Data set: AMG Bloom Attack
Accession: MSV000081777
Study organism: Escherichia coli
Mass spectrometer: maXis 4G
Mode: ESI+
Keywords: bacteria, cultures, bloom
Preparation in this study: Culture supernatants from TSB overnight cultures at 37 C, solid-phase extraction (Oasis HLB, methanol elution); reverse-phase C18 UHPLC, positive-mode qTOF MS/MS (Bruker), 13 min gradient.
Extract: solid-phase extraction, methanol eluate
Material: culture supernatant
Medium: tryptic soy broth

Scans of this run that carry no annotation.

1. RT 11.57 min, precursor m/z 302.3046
         m/e       Height
-------------------------
      90.977            8
     106.079            8
     120.065            7
     149.943           10
     188.992            6
     201.015            8
     202.869            7
     207.995           14
     217.002            6
     219.950            9
     237.202           13
     238.931            7
     249.896            8
     261.136            6
     261.874            5
     267.097            7
     302.309          100

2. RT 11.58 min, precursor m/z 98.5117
         m/e       Height
-------------------------
      87.004           72
      90.950           10
      94.991            8
      96.009          100
      97.007           14

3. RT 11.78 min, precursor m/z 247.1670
         m/e       Height
-------------------------
     105.069            8
     118.943            7
     120.080           12
     121.085            6
     124.088          100
     136.964            6
     162.905            7
     177.084            9
     181.963            7
     183.971            6
     188.984            9
     190.103           11
     203.897            8
     215.085            4
     222.196            9
     229.120           16

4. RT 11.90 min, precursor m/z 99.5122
         m/e       Height
-------------------------
      88.005           17
      90.948           24
      95.017           22
      96.010           22
      96.992           17
      97.011          100

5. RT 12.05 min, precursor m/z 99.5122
         m/e       Height
-------------------------
      74.937            3
      78.999            7
      85.001            5
      88.004           30
      95.994            4
      97.009          100
      98.008           11

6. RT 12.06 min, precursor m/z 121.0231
         m/e       Height
-------------------------
      78.933            9
     101.960           15
     103.055            9
     105.067          100
     109.008            9
     109.021           13
     114.975           11

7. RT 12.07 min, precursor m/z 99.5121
         m/e       Height
-------------------------
      74.938            8
      79.011            9
      88.006           19
      88.023            7
      88.096            5
      90.949            6
      91.032            3
      92.951            5
      97.009          100
      98.008           15

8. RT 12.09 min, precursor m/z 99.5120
         m/e       Height
-------------------------
      74.938            7
      78.998           13
      88.005           36
      89.002            8
      92.951            5
      96.978            3
      97.009          100
      97.056            6
      98.005           14

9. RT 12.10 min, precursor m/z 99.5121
         m/e       Height
-------------------------
      74.939            3
      78.997            5
      84.993            5
      87.000            4
      88.004           43
      88.996            7
      94.952            4
      97.009          100

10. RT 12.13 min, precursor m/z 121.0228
         m/e       Height
-------------------------
      83.930            7
      88.005           11
      88.999            8
      89.942            7
     105.070          100
     106.015           13
     106.071            7
     107.014           11
     109.016            8
     110.016            8
     114.979           33
     115.966           14
     116.974            9

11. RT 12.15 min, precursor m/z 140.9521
         m/e       Height
-------------------------
      85.070           17
      96.053           20
     102.950            7
     113.071           13
     113.964            9
     114.948            8
     116.978           11
     117.958           11
     118.939           12
     122.964            8
     130.977           11
     137.970           14
     140.950          100

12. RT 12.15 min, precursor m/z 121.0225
         m/e       Height
-------------------------
      75.947           10
      78.915            9
      79.059            6
      91.960            5
      96.992            6
     105.070          100
     106.033            7
     110.012            8
     112.966            7
     114.980           20
     116.955            6
     116.970           15
     118.973            6

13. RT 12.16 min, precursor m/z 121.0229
         m/e       Height
-------------------------
      75.951            6
      78.930            4
      79.055            4
      79.998            5
      91.963            9
      97.011            5
      98.008           15
     103.053            5
     105.070          100
     108.938            4
     114.981           16
     116.978            2
     118.931            9

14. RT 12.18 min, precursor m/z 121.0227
         m/e       Height
-------------------------
      86.004           10
      91.963            6
      96.941           13
     102.013           12
     105.068          100
     117.940            4
     118.153            5
     118.919            4

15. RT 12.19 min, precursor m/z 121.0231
         m/e       Height
-------------------------
      78.930            8
      79.048            8
      88.010           12
      92.902            4
      96.940            8
      98.002           10
      99.949           11
     104.059           11
     105.069          100
     106.013            8
     116.974            8
     118.972           10

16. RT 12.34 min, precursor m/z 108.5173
         m/e       Height
-------------------------
      87.005          100
      90.905            6
      93.044           11
      96.009            9
      98.012            9
     100.016           13
     106.966            8

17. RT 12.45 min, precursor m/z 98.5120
         m/e       Height
-------------------------
      79.020           16
      87.005          100
      88.005           25
      88.023           11
      96.011           73
      97.010           14

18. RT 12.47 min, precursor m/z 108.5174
         m/e       Height
-------------------------
      77.997           16
      87.005          100
      90.948            4
      95.013            8
      96.010           79
      97.006            9
      97.028            8
      98.014           10
     104.989            7
     105.013           17

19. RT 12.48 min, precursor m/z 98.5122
         m/e       Height
-------------------------
      79.015            6
      87.004           79
      87.055            3
      96.009          100

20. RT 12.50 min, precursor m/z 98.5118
         m/e       Height
-------------------------
      78.001            7
      87.004          100
      88.003            6
      88.023           13
      90.947            5
      92.987            7
      95.005           11
      96.008           66
      96.112            4

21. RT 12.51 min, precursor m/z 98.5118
         m/e       Height
-------------------------
      74.932            7
      87.005           90
      87.062            9
      88.007           23
      90.948            7
      92.906            5
      95.011            8
      96.009          100
      97.010            8

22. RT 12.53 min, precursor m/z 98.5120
         m/e       Height
-------------------------
      77.998            3
      87.004          100
      90.946            6
      96.009           81
      96.995            5

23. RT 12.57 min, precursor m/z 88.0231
         m/e       Height
-------------------------
      74.937           60
      86.004          100

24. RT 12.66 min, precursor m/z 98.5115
         m/e       Height
-------------------------
      77.998            4
      79.016            1
      82.997            1
      86.006            3
      87.003           88
      88.004            1
      90.073            2
      90.948            2
      95.005            1
      96.009          100

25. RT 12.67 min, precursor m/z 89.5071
         m/e       Height
-------------------------
      77.997            1
      86.006            4
      87.003          100

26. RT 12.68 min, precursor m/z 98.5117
         m/e       Height
-------------------------
      78.000            4
      86.005            1
      87.004           71
      87.093            1
      88.024            2
      90.947            2
      92.123            1
      95.014            2
      95.982            2
      96.009          100
      97.008            4

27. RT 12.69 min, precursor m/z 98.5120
         m/e       Height
-------------------------
      77.999            3
      82.996            2
      86.006            1
      87.004           95
      87.026            1
      87.095            3
      95.012            4
      96.009          100
      97.011            2

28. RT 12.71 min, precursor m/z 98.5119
         m/e       Height
-------------------------
      77.997            3
      83.999            1
      86.006            6
      87.004          100
      87.042            1
      87.073            1
      88.022            2
      88.942            1
      90.117            1
      90.947            3
      95.012            5
      95.037            1
      95.869            1
      96.009           99
      96.053            1
      96.989            1
      97.008            1

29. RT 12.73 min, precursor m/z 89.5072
         m/e       Height
-------------------------
      78.000            8
      84.024            1
      86.007            3
      87.004          100
      87.092            1

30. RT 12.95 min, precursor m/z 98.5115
         m/e       Height
-------------------------
      74.999            7
      77.997            5
      78.995            4
      87.004          100
      90.949            7
      91.948            5
      95.014            6
      95.988            7
      96.009           96

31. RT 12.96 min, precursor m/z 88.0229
         m/e       Height
-------------------------
      87.005          100
      87.043            8
      87.065           12
      88.003            7
      88.022            7

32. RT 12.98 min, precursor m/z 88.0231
         m/e       Height
-------------------------
      77.997          100

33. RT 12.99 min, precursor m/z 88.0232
         m/e       Height
-------------------------
      85.523          100

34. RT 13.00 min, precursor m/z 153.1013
         m/e       Height
-------------------------
      83.006            9
      90.948           10
      95.058            6
     111.077            9
     113.961           13
     123.086           18
     130.964            9
     135.093           44
     138.079           10
     144.039            6
     153.100          100

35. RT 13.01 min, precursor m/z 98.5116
         m/e       Height
-------------------------
      77.998           12
      80.045            5
      87.003          100
      87.093            5
      90.934            4
      96.008           87

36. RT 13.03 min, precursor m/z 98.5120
         m/e       Height
-------------------------
      86.006            6
      87.004           79
      90.947            6
      95.009           11
      96.008          100
